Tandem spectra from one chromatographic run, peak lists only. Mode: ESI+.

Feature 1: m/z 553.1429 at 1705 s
185.107 : 100 / 170.096 : 32 / 236.074 : 20 / 171.104 : 19 / 170.083 : 18 / 234.060 : 12 / 174.091 : 11 / 186.091 : 10 / 83.061 : 9 / 169.076 : 9 / 274.089 : 9 / 218.063 : 9 / 159.091 : 6 / 186.111 : 6 / 277.075 : 5 / 158.096 : 5 / 235.064 : 4 / 224.143 : 4 / 242.100 : 3

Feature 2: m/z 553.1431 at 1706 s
185.107 : 100 / 170.096 : 38 / 236.074 : 25 / 171.104 : 24 / 174.091 : 16 / 170.083 : 16 / 234.060 : 13 / 83.061 : 12 / 186.091 : 10 / 274.089 : 10 / 218.063 : 9 / 169.076 : 7 / 159.092 : 6 / 186.111 : 5 / 235.067 : 5 / 318.128 : 4 / 202.086 : 4 / 224.143 : 4 / 158.096 : 4 / 157.076 : 4 / 198.128 : 3

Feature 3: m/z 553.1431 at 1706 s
185.107 : 100 / 236.074 : 22 / 170.097 : 21 / 171.104 : 16 / 234.060 : 12 / 170.083 : 12 / 274.090 : 10 / 174.092 : 8 / 83.061 : 8 / 277.075 : 7 / 218.063 : 7 / 186.091 : 6 / 318.127 : 6 / 186.111 : 5 / 169.076 : 5 / 159.091 : 4 / 224.144 : 4 / 242.100 : 4 / 235.066 : 3 / 157.076 : 3 / 158.097 : 3

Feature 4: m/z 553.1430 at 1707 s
185.107 : 100 / 170.096 : 28 / 236.074 : 25 / 171.104 : 19 / 274.090 : 14 / 234.060 : 14 / 170.083 : 13 / 218.063 : 10 / 83.061 : 10 / 174.091 : 10 / 186.091 : 10 / 277.075 : 8 / 318.127 : 7 / 186.111 : 5 / 169.076 : 5 / 159.092 : 5 / 242.100 : 5 / 235.064 : 4 / 224.143 : 4 / 301.100 : 3 / 172.111 : 3 / 288.105 : 3

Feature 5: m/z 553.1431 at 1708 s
185.107 : 100 / 236.074 : 27 / 170.097 : 26 / 171.104 : 18 / 234.060 : 13 / 274.089 : 12 / 170.083 : 11 / 174.091 : 10 / 83.061 : 10 / 218.063 : 9 / 186.091 : 9 / 318.127 : 8 / 277.075 : 7 / 186.111 : 6 / 169.076 : 6 / 235.066 : 5 / 159.091 : 4 / 224.143 : 4 / 288.106 : 4 / 242.100 : 3 / 158.096 : 3 / 202.086 : 3 / 237.139 : 3

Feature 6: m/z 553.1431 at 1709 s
185.107 : 100 / 170.096 : 50 / 236.074 : 42 / 171.104 : 35 / 234.059 : 26 / 274.089 : 23 / 174.091 : 19 / 186.091 : 16 / 218.063 : 13 / 83.061 : 13 / 170.083 : 12 / 318.127 : 12 / 235.066 : 9 / 288.106 : 7 / 242.099 : 6 / 186.110 : 6 / 224.143 : 6 / 169.076 : 6 / 277.075 : 6 / 301.100 : 5 / 159.091 : 5 / 270.095 : 5 / 198.128 : 5 / 172.112 : 5 / 237.139 : 5 / 202.086 : 4 / 157.076 : 4 / 158.096 : 3

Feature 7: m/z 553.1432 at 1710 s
185.107 : 100 / 170.096 : 50 / 236.074 : 41 / 171.104 : 30 / 274.090 : 22 / 234.060 : 22 / 174.091 : 18 / 186.091 : 17 / 318.127 : 15 / 83.061 : 14 / 218.063 : 14 / 170.083 : 12 / 288.105 : 9 / 235.065 : 8 / 277.075 : 7 / 224.143 : 7 / 186.110 : 7 / 169.076 : 6 / 237.139 : 6 / 202.086 : 6 / 242.100 : 5 / 301.102 : 5 / 172.110 : 4 / 270.093 : 3 / 210.127 : 3 / 159.091 : 3 / 157.076 : 3 / 198.127 : 3

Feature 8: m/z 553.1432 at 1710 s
185.107 : 100 / 170.096 : 68 / 236.074 : 52 / 171.104 : 40 / 234.059 : 33 / 274.089 : 31 / 174.091 : 26 / 186.091 : 22 / 218.063 : 18 / 318.127 : 17 / 83.061 : 16 / 170.083 : 12 / 235.066 : 12 / 288.105 : 10 / 224.143 : 9 / 242.100 : 7 / 301.100 : 6 / 202.086 : 5 / 237.138 : 5 / 277.074 : 5 / 198.128 : 5 / 270.095 : 5 / 186.110 : 5 / 159.091 : 5 / 172.111 : 5 / 169.076 : 4 / 237.077 : 4 / 174.013 : 4 / 146.096 : 4 / 319.132 : 3 / 210.127 : 3

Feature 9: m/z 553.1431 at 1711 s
185.107 : 100 / 170.096 : 74 / 236.074 : 58 / 171.104 : 49 / 274.089 : 43 / 234.059 : 40 / 174.091 : 28 / 186.091 : 27 / 218.063 : 17 / 318.127 : 17 / 83.061 : 16 / 235.066 : 15 / 288.105 : 11 / 170.084 : 10 / 224.143 : 9 / 237.139 : 8 / 277.075 : 8 / 202.086 : 8 / 242.100 : 8 / 270.095 : 6 / 301.101 : 6 / 186.110 : 6 / 159.092 : 5 / 172.111 : 5 / 198.127 : 5 / 146.096 : 4 / 169.075 : 4 / 157.076 : 4 / 319.132 : 4 / 210.127 : 3 / 202.068 : 3 / 275.091 : 3 / 237.076 : 3 / 174.013 : 3

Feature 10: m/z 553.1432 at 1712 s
185.107 : 100 / 170.096 : 67 / 236.074 : 55 / 171.104 : 45 / 274.090 : 40 / 234.059 : 37 / 186.091 : 28 / 174.091 : 26 / 318.127 : 17 / 218.063 : 16 / 235.066 : 15 / 83.061 : 13 / 170.083 : 12 / 288.105 : 10 / 224.143 : 9 / 277.075 : 8 / 270.094 : 6 / 172.111 : 6 / 202.086 : 6 / 186.110 : 6 / 242.099 : 6 / 301.101 : 6 / 237.138 : 6 / 159.092 : 5 / 198.128 : 4 / 169.075 : 4 / 210.128 : 4 / 146.096 : 4 / 202.068 : 3 / 319.132 : 3

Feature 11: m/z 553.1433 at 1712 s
170.096 : 100 / 185.107 : 88 / 236.074 : 70 / 171.104 : 64 / 274.089 : 60 / 234.059 : 54 / 186.092 : 37 / 174.091 : 37 / 318.127 : 25 / 235.066 : 21 / 218.063 : 20 / 83.061 : 18 / 288.105 : 17 / 270.094 : 14 / 224.143 : 12 / 301.101 : 9 / 237.138 : 9 / 202.086 : 8 / 242.099 : 8 / 277.076 : 7 / 198.128 : 7 / 172.111 : 6 / 186.110 : 6 / 174.013 : 5 / 146.096 : 5 / 202.068 : 5 / 275.094 : 5 / 184.113 : 4 / 210.128 : 4 / 169.076 : 4 / 319.132 : 4 / 159.092 : 4 / 246.058 : 3 / 237.077 : 3

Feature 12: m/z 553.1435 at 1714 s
170.096 : 100 / 185.107 : 83 / 274.089 : 70 / 171.104 : 63 / 236.074 : 59 / 234.059 : 54 / 186.092 : 41 / 174.091 : 39 / 235.066 : 26 / 318.127 : 23 / 218.063 : 19 / 288.105 : 18 / 83.061 : 14 / 224.143 : 11 / 270.094 : 10 / 237.139 : 9 / 202.086 : 8 / 172.111 : 8 / 242.100 : 7 / 202.068 : 6 / 198.128 : 6 / 186.111 : 6 / 277.076 : 6 / 301.100 : 5 / 210.128 : 5 / 146.097 : 5 / 184.113 : 5 / 275.093 : 5 / 246.058 : 4 / 169.076 : 4 / 319.132 : 4 / 159.092 : 4 / 174.014 : 4 / 131.049 : 3 / 144.080 : 3

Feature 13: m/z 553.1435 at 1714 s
170.096 : 100 / 274.089 : 70 / 171.104 : 64 / 236.074 : 56 / 234.058 : 53 / 186.091 : 41 / 174.091 : 41 / 185.107 : 38 / 235.066 : 25 / 318.127 : 22 / 218.063 : 18 / 288.105 : 16 / 83.061 : 13 / 224.143 : 11 / 202.086 : 10 / 270.095 : 9 / 172.111 : 8 / 237.139 : 8 / 202.068 : 6 / 242.100 : 6 / 198.128 : 6 / 275.092 : 6 / 301.100 : 6 / 146.096 : 5 / 184.112 : 5 / 131.049 : 4 / 210.128 : 4 / 174.014 : 4 / 319.132 : 3 / 246.059 : 3 / 237.076 : 3

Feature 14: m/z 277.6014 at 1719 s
185.107 : 100 / 170.084 : 29 / 169.076 : 13 / 186.111 : 12 / 159.091 : 10 / 157.076 : 7 / 158.096 : 7 / 144.081 : 4 / 171.104 : 4 / 168.081 : 3

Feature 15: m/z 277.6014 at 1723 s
185.107 : 100 / 170.084 : 28 / 169.076 : 12 / 186.111 : 12 / 159.091 : 10 / 158.096 : 7 / 157.076 : 7 / 171.104 : 5 / 144.081 : 5

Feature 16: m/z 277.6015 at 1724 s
185.107 : 100 / 170.084 : 27 / 169.076 : 13 / 186.111 : 11 / 159.091 : 9 / 157.076 : 7 / 158.096 : 7 / 171.104 : 4 / 144.081 : 4 / 143.060 : 3

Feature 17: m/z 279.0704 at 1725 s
186.111 : 100 / 185.107 : 75 / 171.087 : 26 / 170.083 : 25 / 187.114 : 9 / 169.074 : 7 / 160.095 : 7 / 171.104 : 7 / 159.090 : 6 / 158.080 : 6 / 157.075 : 5 / 145.084 : 5 / 158.096 : 5 / 143.060 : 4 / 144.080 : 3

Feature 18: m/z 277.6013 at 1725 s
185.107 : 100 / 170.084 : 29 / 186.111 : 13 / 169.076 : 12 / 159.091 : 10 / 157.076 : 7 / 158.096 : 6 / 171.104 : 4 / 144.081 : 4

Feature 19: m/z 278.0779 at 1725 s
185.107 : 100 / 170.084 : 28 / 186.111 : 24 / 169.076 : 13 / 159.091 : 11 / 157.076 : 8 / 158.096 : 7 / 171.087 : 6 / 171.104 : 5 / 144.081 : 4 / 143.061 : 3

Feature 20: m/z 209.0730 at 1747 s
193.047 : 100 / 209.073 : 34 / 194.050 : 23 / 171.104 : 9

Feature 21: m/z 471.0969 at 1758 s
167.994 : 100 / 236.074 : 46 / 218.063 : 35 / 170.097 : 20 / 174.013 : 15 / 219.070 : 8 / 234.058 : 8 / 171.104 : 6 / 174.092 : 6 / 210.128 : 5 / 168.996 : 4 / 304.112 : 4 / 203.040 : 3 / 221.050 : 3 / 225.125 : 3

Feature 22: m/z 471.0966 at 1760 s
167.994 : 100 / 236.074 : 48 / 218.063 : 35 / 170.096 : 18 / 174.013 : 18 / 219.070 : 8 / 174.091 : 8 / 234.058 : 7 / 171.104 : 6 / 210.128 : 5 / 221.050 : 4 / 168.997 : 3 / 202.068 : 3

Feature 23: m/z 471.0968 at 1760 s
167.994 : 100 / 236.074 : 48 / 218.063 : 32 / 174.013 : 16 / 170.096 : 15 / 219.071 : 8 / 174.091 : 8 / 171.104 : 7 / 234.058 : 7 / 210.127 : 5 / 168.996 : 4 / 235.065 : 3 / 247.052 : 3

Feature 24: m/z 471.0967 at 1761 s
167.994 : 100 / 236.074 : 48 / 218.063 : 33 / 174.013 : 19 / 170.096 : 17 / 219.071 : 8 / 234.058 : 7 / 174.091 : 6 / 210.127 : 5 / 171.104 : 5 / 247.053 : 3

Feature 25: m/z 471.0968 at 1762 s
167.994 : 100 / 236.074 : 48 / 218.063 : 35 / 174.013 : 18 / 170.096 : 18 / 219.071 : 8 / 234.058 : 8 / 174.091 : 7 / 171.104 : 5 / 210.127 : 4 / 168.996 : 4

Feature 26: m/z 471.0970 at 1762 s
167.994 : 100 / 236.074 : 50 / 218.063 : 34 / 170.096 : 18 / 174.013 : 17 / 219.071 : 8 / 174.091 : 8 / 234.058 : 7 / 171.104 : 5 / 210.128 : 5 / 237.076 : 4 / 202.068 : 3 / 247.053 : 3 / 221.050 : 3 / 168.996 : 3 / 203.040 : 3

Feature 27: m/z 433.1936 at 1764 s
199.135 : 100 / 198.128 : 96 / 236.074 : 43 / 184.112 : 36 / 200.139 : 7 / 183.104 : 5 / 433.195 : 5 / 171.104 : 4 / 185.116 : 3 / 221.050 : 3

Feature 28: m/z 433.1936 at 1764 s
199.135 : 100 / 198.128 : 96 / 236.074 : 42 / 184.112 : 40 / 200.139 : 8 / 183.104 : 6 / 433.194 : 5 / 221.050 : 4 / 171.105 : 3

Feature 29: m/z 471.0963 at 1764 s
167.993 : 100 / 236.074 : 50 / 218.063 : 34 / 170.096 : 17 / 174.013 : 16 / 219.070 : 9 / 234.058 : 8 / 171.104 : 7 / 174.091 : 6 / 210.127 : 5 / 202.069 : 4 / 221.050 : 3

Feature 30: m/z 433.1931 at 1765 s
199.135 : 100 / 198.128 : 95 / 184.112 : 43 / 236.074 : 41 / 183.104 : 6 / 200.139 : 6 / 433.195 : 5 / 221.050 : 4 / 185.116 : 3

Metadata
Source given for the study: environmental samples
Method: carbonyl derivatization
Dataset: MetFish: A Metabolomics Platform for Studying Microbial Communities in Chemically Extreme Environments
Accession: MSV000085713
